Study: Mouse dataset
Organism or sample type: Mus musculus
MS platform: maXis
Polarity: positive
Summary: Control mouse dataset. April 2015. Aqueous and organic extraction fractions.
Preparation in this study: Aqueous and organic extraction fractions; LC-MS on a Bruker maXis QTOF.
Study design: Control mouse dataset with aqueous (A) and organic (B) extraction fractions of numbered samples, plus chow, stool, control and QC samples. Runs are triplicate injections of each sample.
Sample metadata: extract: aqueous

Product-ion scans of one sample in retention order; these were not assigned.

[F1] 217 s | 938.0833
  132.0997	157
  173.1279	163
  185.0906	201
  187.1065	152
  205.1154	301
  213.0864	225
  219.1321	999
  284.1217	175
  318.2026	167
  326.1698	291
  413.1649	135
  454.2291	147
  528.1943	345
  638.2452	135
  656.2523	168
  727.2911	117
  820.3624	133
  884.3805	212
  884.8951	216
  885.3895	193
  894.3566	147
  938.0884	134

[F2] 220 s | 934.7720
  132.1017	253
  159.1124	299
  185.0907	423
  205.1189	218
  213.0885	373
  219.1328	999
  231.1015	188
  244.0922	249
  259.0938	242
  284.1193	364
  315.1259	203
  326.1678	509
  454.2332	222
  528.2013	428
  546.2198	217
  583.7696	190
  656.2495	205
  673.3118	217
  826.3618	218
  832.6635	178
  884.3965	302
  884.8885	175

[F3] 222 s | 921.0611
  159.1086	184
  185.0923	330
  187.1020	200
  198.0835	202
  205.1193	999
  213.0840	177
  216.1042	273
  304.1915	279
  326.1619	190
  387.1436	237
  399.1432	347
  454.2333	293
  514.1696	237
  531.1900	190
  568.2729	188
  642.2401	277
  680.2870	198
  713.2756	271
  735.2811	196
  784.3597	235
  800.3177	178
  813.3374	264

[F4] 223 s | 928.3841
  159.1115	430
  185.0906	166
  187.1060	179
  205.1178	999
  213.0862	472
  231.0956	176
  326.1716	171
  413.1652	298
  454.2247	188
  459.1851	165
  528.1984	303
  568.2668	160
  656.2476	230
  671.2833	159
  679.7789	192
  680.2858	287
  709.2756	164
  727.2816	326
  735.8030	187
  809.3378	153
  818.9863	164
  855.3630	161

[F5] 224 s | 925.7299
  118.0849	153
  159.1125	266
  187.1066	271
  205.1178	999
  206.1188	188
  216.1017	154
  284.1240	181
  304.1866	149
  326.1690	217
  360.1363	158
  413.1631	280
  454.2280	174
  528.1965	203
  656.2524	225
  669.3270	174
  680.2834	200
  727.2904	229
  728.2999	160
  735.3085	148
  826.3631	161
  827.3351	175
  913.3887	155

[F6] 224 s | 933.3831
  159.1104	334
  185.0915	533
  186.0948	156
  187.1068	364
  196.0650	152
  205.1171	999
  213.0861	879
  217.1118	146
  226.0797	179
  244.0941	283
  256.1224	189
  326.1718	380
  431.1674	164
  454.2295	210
  455.2287	201
  529.1973	162
  589.2178	152
  590.2036	148
  727.3011	239
  929.3817	176
  929.7053	148
  931.3854	197

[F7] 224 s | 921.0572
  118.0855	238
  159.1117	226
  187.1083	286
  198.0866	227
  205.1187	999
  213.0877	267
  258.1093	190
  259.0878	229
  298.1046	200
  304.1857	215
  326.1707	195
  360.1467	208
  413.1765	241
  430.1563	203
  440.1750	205
  488.1981	257
  670.7773	203
  671.2697	215
  680.2875	303
  713.2748	200
  714.2642	193
  864.3887	210

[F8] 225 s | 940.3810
  125.0737	211
  159.1114	327
  183.1503	275
  185.0923	420
  187.1012	192
  205.1174	967
  211.1426	190
  213.0887	999
  242.1487	196
  259.0981	334
  326.1710	591
  343.1909	327
  526.7170	190
  784.3385	220
  870.0065	245
  870.3658	300
  899.0618	190
  932.3787	211
  938.0125	254
  938.0587	310
  938.3798	617
  938.7082	359

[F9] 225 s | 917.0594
  159.1105	374
  185.0882	217
  187.1102	192
  205.1184	999
  206.1236	200
  213.0888	275
  216.0952	215
  241.0805	256
  242.1569	204
  244.0962	266
  311.1368	198
  316.1375	208
  345.1410	210
  387.1447	233
  414.2094	215
  488.1935	198
  555.2034	229
  621.2534	204
  669.3098	206
  679.7640	270
  735.3074	198
  735.7946	270

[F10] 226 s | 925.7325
  159.1125	214
  160.1156	160
  171.0753	159
  185.0956	337
  205.1180	999
  213.0893	270
  244.0918	191
  284.1269	182
  326.1674	185
  327.1313	203
  360.1468	168
  413.1590	246
  454.2280	463
  528.1918	238
  656.2471	168
  670.7797	160
  680.2954	188
  680.7765	168
  727.2896	195
  826.3644	177
  864.3216	224
  913.3808	200

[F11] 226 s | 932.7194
  118.0834	235
  159.1078	198
  185.0888	441
  186.0884	252
  187.0674	221
  187.1061	343
  205.1162	999
  213.0861	519
  219.1362	280
  241.0788	200
  244.0937	232
  298.1807	213
  308.1647	213
  315.2284	202
  454.2269	256
  553.1910	230
  563.2489	243
  754.1351	195
  866.3555	193
  929.7107	378
  930.0281	219
  930.7001	215

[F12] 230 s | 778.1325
  112.0372	166
  143.1176	388
  157.0842	203
  159.0748	180
  187.0751	193
  189.0868	228
  201.0960	125
  209.0596	136
  215.0955	180
  217.0789	178
  227.0670	999
  244.0889	186
  245.0759	343
  286.1328	190
  288.1179	240
  289.1214	148
  312.1581	128
  315.1236	132
  316.1140	909
  317.1123	243
  387.1525	281
  388.1550	284

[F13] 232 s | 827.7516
  129.1011	999
  185.0925	136
  195.0744	107
  198.1223	110
  211.1439	107
  212.1073	121
  213.0835	164
  216.1345	152
  217.0805	162
  226.1182	178
  230.1122	105
  240.1336	139
  244.1317	130
  313.1866	156
  344.1277	166
  355.1620	191
  368.1895	115
  585.2593	118
  586.2569	156
  625.2944	131
  788.3153	102
  798.3993	112

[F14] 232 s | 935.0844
  132.1011	210
  159.1128	114
  186.0955	119
  187.1080	161
  213.0872	237
  219.1338	999
  220.1371	141
  284.1332	117
  298.1131	106
  300.1855	115
  326.1727	146
  454.2238	162
  526.7401	106
  588.2219	140
  613.2753	110
  622.0386	181
  653.2669	119
  727.2732	153
  829.0042	107
  879.8949	111
  880.3825	112
  880.9075	168

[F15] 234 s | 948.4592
  169.0955	163
  171.1165	221
  213.0831	266
  215.0990	196
  219.1280	229
  220.1370	162
  227.0666	346
  245.0765	156
  284.1212	186
  288.1190	311
  290.1273	165
  301.1483	142
  316.1139	999
  317.1172	269
  387.1489	716
  445.4251	134
  486.2090	160
  517.3680	172
  614.3946	146
  691.2473	142
  707.8864	170
  888.7769	141

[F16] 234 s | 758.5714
  102.0531	125
  129.1010	204
  130.0510	132
  133.0607	370
  141.1009	134
  143.1134	219
  159.0761	203
  169.0981	118
  187.0685	349
  189.0886	164
  199.0695	140
  227.0646	596
  240.1312	142
  245.0741	259
  258.1074	174
  284.1272	135
  286.0995	169
  288.1207	175
  301.1479	135
  316.1135	999
  387.1491	584
  502.1691	143

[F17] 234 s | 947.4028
  129.1055	202
  133.0565	180
  143.1149	174
  169.0992	231
  199.0771	185
  227.0658	683
  228.0708	169
  233.1501	178
  245.0751	401
  246.0748	185
  286.1121	203
  288.1180	356
  301.1510	303
  316.1124	999
  386.2307	167
  387.1523	732
  486.2188	180
  590.7454	164
  700.3472	187
  815.3848	162
  878.8251	171
  944.2319	164

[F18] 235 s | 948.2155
  129.1008	233
  143.1181	202
  217.0820	175
  227.0650	500
  245.0747	351
  258.1082	309
  286.0964	163
  288.1111	341
  301.1480	187
  304.1187	149
  316.1143	978
  317.1180	306
  341.1429	173
  357.2077	138
  387.1496	999
  388.1529	406
  486.2064	155
  486.2449	125
  502.1693	157
  528.2025	145
  756.3338	129
  948.2260	231

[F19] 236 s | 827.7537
  129.0614	151
  129.1018	999
  130.1040	219
  183.1516	178
  184.1095	165
  209.0862	228
  213.0846	259
  215.1340	151
  216.1328	163
  217.0826	246
  226.1186	257
  240.0998	185
  240.1336	214
  244.1291	372
  313.1909	196
  344.1324	177
  355.1589	186
  514.2637	149
  668.9918	146
  715.4412	140
  785.3967	171
  792.5869	143

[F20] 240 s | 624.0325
  129.1007	15
  287.9475	11
  289.9427	18
  331.9534	15
  351.9623	14
  353.9554	13
  393.9698	37
  395.9642	11
  413.9731	29
  415.9697	22
  455.9884	34
  457.9826	21
  475.9932	37
  477.9890	60
  478.9937	12
  540.0044	135
  541.0108	24
  558.0172	46
  622.0287	999
  624.0334	34

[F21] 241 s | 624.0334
  125.9923	12
  331.9534	14
  351.9593	18
  353.9554	12
  393.9709	41
  413.9778	26
  415.9719	21
  455.9877	30
  475.9922	28
  477.9888	58
  478.9880	12
  540.0050	149
  541.0063	27
  558.0155	52
  622.0287	999
  624.0323	23

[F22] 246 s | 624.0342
  129.1008	14
  289.9450	22
  291.9391	13
  329.9596	11
  331.9516	20
  351.9584	15
  393.9708	31
  413.9789	19
  415.9739	17
  455.9872	27
  457.9860	12
  475.9933	32
  477.9905	62
  540.0055	125
  541.0091	22
  558.0156	52
  622.0298	999
  624.0333	29

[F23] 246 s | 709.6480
  102.0523	183
  129.1013	999
  130.1082	283
  183.1502	164
  213.0873	183
  215.1311	155
  230.1135	155
  240.1330	251
  243.1340	151
  244.1239	201
  247.0739	281
  313.1871	166
  368.1909	153
  387.1519	155
  411.1920	182
  442.2307	160
  469.2534	189
  511.2614	169
  602.3192	155
  603.3098	180
  606.3359	151
  664.8599	166

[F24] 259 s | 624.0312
  289.9408	12
  331.9525	23
  351.9608	12
  353.9568	10
  393.9688	21
  413.9762	24
  415.9692	13
  455.9868	31
  475.9918	33
  477.9893	46
  540.0055	137
  541.0063	23
  558.0175	53
  622.0288	999
  624.0310	39

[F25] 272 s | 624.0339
  247.9314	12
  248.9790	10
  289.9427	12
  331.9545	17
  351.9589	14
  393.9696	21
  413.9756	21
  415.9747	22
  455.9853	34
  475.9937	42
  477.9883	58
  478.9897	11
  540.0043	144
  541.0099	20
  558.0165	36
  622.0288	999
  624.0327	28

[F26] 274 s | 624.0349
  289.9422	19
  331.9533	18
  351.9596	15
  393.9722	36
  413.9745	24
  415.9713	28
  455.9862	32
  475.9950	25
  477.9889	47
  540.0056	139
  541.0044	23
  558.0147	40
  622.0284	999
  624.0298	23

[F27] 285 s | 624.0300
  269.9392	11
  289.9425	14
  309.9519	10
  331.9531	28
  351.9663	11
  393.9701	33
  394.9698	11
  413.9785	21
  415.9741	21
  455.9868	36
  475.9918	37
  477.9897	63
  540.0057	136
  541.0073	23
  558.0126	42
  622.0288	999
  624.0353	37

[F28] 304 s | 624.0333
  125.9902	14
  289.9435	17
  291.9401	10
  311.9445	11
  331.9549	19
  351.9571	17
  373.9595	12
  393.9689	34
  395.9668	14
  413.9727	17
  415.9743	25
  455.9850	29
  475.9923	31
  477.9881	56
  540.0038	146
  541.0062	23
  558.0145	46
  622.0290	999
  624.0300	25

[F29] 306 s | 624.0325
  125.9940	10
  331.9543	23
  351.9563	17
  353.9564	11
  393.9708	33
  413.9796	22
  415.9737	29
  455.9872	27
  475.9909	27
  477.9894	64
  478.9857	12
  540.0054	134
  541.0076	20
  558.0156	53
  622.0289	999
  624.0315	28

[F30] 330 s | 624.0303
  269.9368	14
  289.9426	11
  329.9556	12
  331.9539	15
  333.9521	13
  351.9585	21
  393.9715	28
  413.9784	29
  415.9730	29
  455.9879	34
  457.9879	16
  475.9937	34
  477.9905	75
  494.0073	13
  540.0062	131
  541.0067	20
  558.0157	49
  622.0284	999
  624.0336	31

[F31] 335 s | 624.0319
  269.9389	14
  331.9523	13
  351.9592	12
  393.9721	32
  413.9771	18
  415.9702	17
  455.9859	24
  475.9911	23
  477.9900	48
  540.0063	101
  541.0034	22
  558.0154	41
  622.0284	999
  624.0297	22

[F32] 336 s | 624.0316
  269.9360	16
  331.9506	25
  351.9599	14
  391.9790	12
  393.9722	41
  413.9736	14
  415.9743	13
  455.9869	33
  457.9812	11
  475.9922	45
  477.9897	65
  540.0062	136
  541.0145	25
  558.0145	38
  622.0298	999
  624.0338	35

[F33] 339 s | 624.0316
  289.9468	11
  329.9585	12
  331.9509	11
  351.9614	16
  393.9708	30
  413.9747	19
  455.9897	27
  457.9834	10
  475.9945	44
  477.9884	45
  478.9879	12
  540.0056	120
  541.0087	18
  558.0156	41
  622.0289	999
  624.0325	20

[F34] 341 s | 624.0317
  125.9923	11
  274.9319	11
  289.9416	14
  331.9527	20
  393.9700	27
  413.9760	24
  415.9752	18
  455.9861	33
  457.9826	13
  475.9909	26
  477.9888	56
  478.9912	10
  540.0042	127
  541.0060	17
  558.0144	43
  622.0293	999
  624.0334	30

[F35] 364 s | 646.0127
  120.0801	197
  179.0528	134
  258.1507	141
  333.9398	130
  356.1667	141
  414.1229	143
  414.5037	160
  418.9120	151
  439.4639	132
  447.7678	153
  460.3629	139
  469.4170	143
  476.5546	139
  497.3485	136
  516.1465	136
  541.5969	147
  562.2623	162
  606.5755	147
  619.3078	132
  628.0505	130
  640.3145	153
  644.0056	999

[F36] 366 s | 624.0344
  269.9364	11
  289.9439	14
  331.9522	12
  351.9601	16
  353.9550	11
  393.9724	40
  413.9749	25
  415.9739	14
  455.9892	18
  457.9761	12
  475.9915	37
  477.9899	61
  540.0048	136
  541.0107	26
  558.0135	46
  622.0294	999
  624.0308	27

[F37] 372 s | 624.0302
  125.9904	12
  269.9364	21
  331.9536	20
  351.9613	15
  352.9407	11
  391.9690	12
  393.9720	32
  413.9747	13
  415.9706	24
  455.9820	38
  457.9872	15
  475.9919	25
  477.9853	54
  540.0056	160
  541.0056	32
  558.0142	50
  622.0288	999
  624.0341	29

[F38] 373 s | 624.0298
  248.9784	10
  269.9355	11
  289.9448	15
  290.9271	11
  291.9342	12
  331.9525	17
  349.9573	12
  351.9599	12
  393.9676	29
  413.9774	28
  415.9715	22
  455.9873	29
  475.9950	56
  477.9903	54
  540.0026	121
  541.0076	30
  558.0161	54
  559.0139	15
  622.0291	999
  624.0320	35

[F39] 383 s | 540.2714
  140.9955	93
  148.0079	115
  162.0223	108
  179.0500	362
  210.9422	94
  233.0567	175
  233.1886	999
  234.1953	290
  242.9368	90
  290.9278	88
  295.9530	88
  306.8955	93
  308.0892	141
  348.9767	105
  351.0917	120
  366.8144	105
  383.9181	88
  477.9806	102
  478.9732	91
  490.0960	93
  492.7874	102
  538.2480	118

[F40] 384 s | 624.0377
  287.9483	14
  289.9436	24
  290.9284	11
  291.9372	11
  292.9182	12
  309.9509	13
  331.9507	28
  351.9593	20
  393.9709	49
  395.9672	13
  413.9755	24
  415.9707	27
  455.9878	33
  457.9808	13
  475.9920	33
  477.9884	59
  478.9868	17
  540.0060	128
  541.0092	21
  558.0143	54
  622.0286	999
  624.0321	24

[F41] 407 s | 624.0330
  269.9359	13
  274.9326	10
  289.9404	21
  290.9292	10
  291.9389	16
  331.9554	20
  351.9553	15
  353.9554	12
  393.9705	32
  413.9759	23
  415.9704	32
  416.9587	10
  455.9835	33
  457.9857	16
  475.9917	31
  477.9913	61
  495.9992	12
  540.0062	139
  541.0062	24
  558.0161	58
  622.0294	999
  624.0355	30

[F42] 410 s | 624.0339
  289.9421	18
  291.9371	13
  331.9534	20
  353.9614	12
  393.9721	51
  413.9778	28
  415.9679	26
  455.9875	26
  475.9944	47
  477.9911	67
  478.9894	12
  540.0056	167
  541.0135	21
  558.0178	52
  622.0294	999
  624.0306	39

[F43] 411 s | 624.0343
  246.9167	11
  248.9772	10
  289.9436	13
  291.9384	10
  331.9532	15
  351.9655	13
  393.9683	34
  413.9802	17
  415.9732	22
  455.9896	21
  475.9968	33
  477.9885	70
  478.9840	17
  540.0040	124
  541.0037	31
  558.0173	43
  622.0291	999
  624.0320	35

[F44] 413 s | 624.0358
  269.9351	11
  331.9511	24
  333.9490	12
  351.9587	19
  353.9536	17
  393.9709	35
  413.9751	34
  415.9717	28
  455.9875	34
  457.9806	14
  475.9917	39
  477.9913	51
  478.9851	13
  540.0079	138
  541.0089	16
  558.0144	32
  559.0179	11
  622.0292	999
  624.0366	35

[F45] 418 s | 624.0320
  248.9810	11
  269.9389	14
  290.9323	12
  291.9363	13
  331.9557	18
  351.9559	22
  373.9615	11
  393.9720	21
  395.9604	10
  413.9745	31
  415.9759	12
  455.9868	24
  475.9995	23
  477.9902	42
  540.0036	140
  541.0112	23
  558.0176	29
  622.0298	999
  624.0372	30

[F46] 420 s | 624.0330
  125.9899	11
  290.9263	12
  331.9529	17
  351.9609	13
  393.9739	32
  413.9786	16
  415.9674	18
  455.9886	13
  475.9924	48
  477.9899	45
  478.9824	12
  540.0068	105
  541.0061	12
  558.0167	50
  622.0296	999
  624.0334	36

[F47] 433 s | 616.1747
  162.9194	86
  187.1531	86
  239.0840	85
  244.1637	83
  337.8573	83
  342.9318	89
  353.9952	81
  372.1626	86
  390.4502	83
  403.8676	85
  414.7023	86
  438.9425	120
  453.3864	82
  468.0383	86
  469.6716	105
  497.1177	85
  498.1439	133
  542.0787	87
  551.3203	85
  557.1613	428
  558.1638	257
  616.1776	999

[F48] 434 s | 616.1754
  136.0415	27
  259.9863	27
  286.1510	32
  348.8095	28
  356.8017	29
  390.7767	28
  404.1996	30
  435.9205	33
  454.9642	27
  464.2399	39
  484.8890	36
  498.1530	40
  499.1537	40
  522.2731	30
  525.7812	29
  543.1523	38
  555.1700	32
  557.1606	491
  558.1653	203
  559.1691	62
  614.1791	89
  616.1746	999

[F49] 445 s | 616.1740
  138.9491	50
  200.9153	51
  363.9191	45
  384.9086	53
  399.2211	50
  399.8297	49
  415.0221	49
  417.4299	45
  423.9448	46
  440.2940	46
  443.7083	50
  446.0128	46
  512.0846	51
  522.2999	49
  539.9950	58
  557.1598	443
  558.1613	147
  559.1443	64
  559.1984	55
  568.9117	59
  614.1749	162
  616.1751	999

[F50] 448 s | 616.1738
  210.1249	70
  271.9295	88
  282.9648	82
  297.9557	69
  307.0732	85
  364.8956	74
  413.4304	73
  423.1258	72
  436.9971	69
  459.1635	74
  468.8823	72
  479.0248	73
  479.8224	82
  497.5168	80
  498.1545	134
  537.1132	97
  555.1640	70
  557.1628	451
  558.1761	261
  559.1671	88
  614.1877	140
  616.1778	999

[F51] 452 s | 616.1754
  176.1035	127
  198.9651	104
  223.1383	101
  247.0080	119
  317.0046	130
  332.3340	101
  359.9814	102
  368.8525	140
  377.3752	104
  386.9656	116
  387.7372	104
  421.3645	117
  422.1970	119
  425.9347	109
  434.8198	124
  498.1404	116
  556.1954	104
  557.1598	540
  558.1611	198
  575.1500	155
  614.1702	187
  616.1744	999

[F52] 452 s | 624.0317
  269.9297	10
  289.9460	11
  290.9330	12
  331.9549	24
  351.9576	24
  353.9576	14
  393.9706	30
  413.9766	18
  414.9799	10
  415.9730	28
  455.9863	25
  457.9851	12
  475.9934	37
  477.9883	76
  478.9846	10
  494.0095	10
  540.0042	141
  541.0071	21
  558.0163	39
  559.0169	14
  622.0292	999
  624.0307	39

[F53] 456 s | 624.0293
  125.9896	13
  289.9419	12
  331.9528	18
  393.9720	28
  413.9752	18
  415.9725	18
  455.9870	36
  475.9977	25
  477.9904	38
  540.0056	119
  541.0094	20
  558.0170	46
  622.0288	999
  624.0339	32

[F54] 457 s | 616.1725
  115.9641	116
  122.1002	125
  131.0165	111
  149.0915	116
  188.9161	111
  251.9496	120
  362.1522	113
  368.8832	109
  431.8701	161
  438.8506	109
  463.3139	123
  466.1370	118
  466.3776	113
  477.8673	113
  494.8747	108
  499.3965	113
  518.0199	123
  548.0026	132
  557.1683	378
  558.1623	154
  611.9941	118
  616.1759	999

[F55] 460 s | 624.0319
  269.9345	13
  289.9413	13
  290.9271	18
  291.9414	14
  329.9575	14
  331.9537	32
  351.9607	22
  393.9708	40
  413.9801	32
  415.9719	14
  455.9862	48
  457.9870	13
  475.9913	48
  476.9992	13
  477.9877	65
  478.9853	19
  540.0054	176
  541.0079	21
  558.0155	66
  559.0276	14
  622.0292	999
  624.0327	36

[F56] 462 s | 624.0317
  269.9331	11
  289.9401	11
  290.9323	10
  291.9424	10
  331.9545	24
  351.9588	12
  373.9640	16
  391.9724	11
  393.9720	31
  413.9732	38
  415.9742	37
  455.9890	30
  457.9742	17
  475.9920	36
  477.0005	12
  477.9905	53
  478.9887	11
  540.0060	134
  541.0074	20
  558.0153	45
  622.0295	999
  624.0325	30

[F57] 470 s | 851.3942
  136.0783	129
  159.0870	156
  174.1256	99
  192.0749	117
  298.1228	100
  327.2236	97
  437.1910	999
  438.1956	478
  439.1870	256
  439.2584	122
  440.2023	101
  442.9249	103
  481.2493	100
  504.2247	110
  513.7795	104
  569.6052	125
  673.3535	172
  709.3799	101
  718.3504	136
  784.8956	110
  799.8760	99
  825.7889	101

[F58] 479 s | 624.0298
  186.9625	11
  331.9525	21
  333.9452	12
  351.9586	13
  353.9496	10
  371.9675	12
  373.9609	13
  393.9696	48
  395.9644	11
  413.9768	26
  415.9724	24
  455.9891	30
  475.9932	31
  476.9977	14
  477.9893	60
  478.9856	16
  540.0044	126
  541.0082	24
  558.0165	51
  559.0179	10
  622.0289	999
  624.0277	36

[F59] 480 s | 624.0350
  269.9368	12
  274.9347	12
  287.9470	15
  289.9415	14
  331.9521	35
  351.9608	23
  353.9557	12
  393.9688	52
  395.9658	11
  413.9790	19
  414.9625	15
  415.9734	32
  455.9857	39
  457.9862	11
  475.9915	58
  477.9876	69
  478.9902	13
  540.0056	138
  541.0082	30
  558.0123	86
  622.0291	999
  624.0316	44

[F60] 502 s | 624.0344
  245.9351	12
  247.9361	11
  269.9355	11
  289.9416	12
  329.9555	11
  331.9516	27
  351.9598	20
  393.9693	30
  395.9709	13
  413.9767	11
  415.9782	20
  455.9863	33
  457.9858	17
  475.9980	29
  477.9907	52
  478.9856	15
  540.0068	140
  541.0165	30
  558.0176	40
  559.0284	10
  622.0295	999
  624.0342	31

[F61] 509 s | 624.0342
  289.9436	11
  290.9281	11
  331.9549	22
  353.9515	13
  373.9706	11
  393.9719	22
  413.9772	25
  415.9684	13
  416.9644	11
  455.9883	22
  457.9827	19
  475.9952	31
  477.9906	27
  478.9868	12
  540.0054	119
  541.0073	21
  558.0167	55
  622.0299	999
  624.0352	33

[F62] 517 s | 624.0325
  248.9738	12
  269.9418	13
  289.9416	19
  331.9534	13
  353.9540	14
  373.9604	11
  393.9720	28
  413.9767	18
  415.9720	30
  455.9899	17
  475.9904	30
  477.9876	54
  478.9906	12
  540.0074	125
  541.0117	13
  558.0167	35
  622.0288	999
  624.0366	35

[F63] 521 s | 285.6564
  104.1064	338
  112.9899	289
  118.9212	163
  125.0004	115
  131.0013	78
  135.9286	125
  136.9316	720
  154.9392	139
  162.9442	393
  166.0641	84
  174.9486	90
  180.9556	556
  182.9217	86
  184.0733	999
  192.9577	285
  198.9685	141
  207.9995	92
  228.9790	128
  236.9797	111
  240.0329	151
  240.0962	99
  254.9967	92
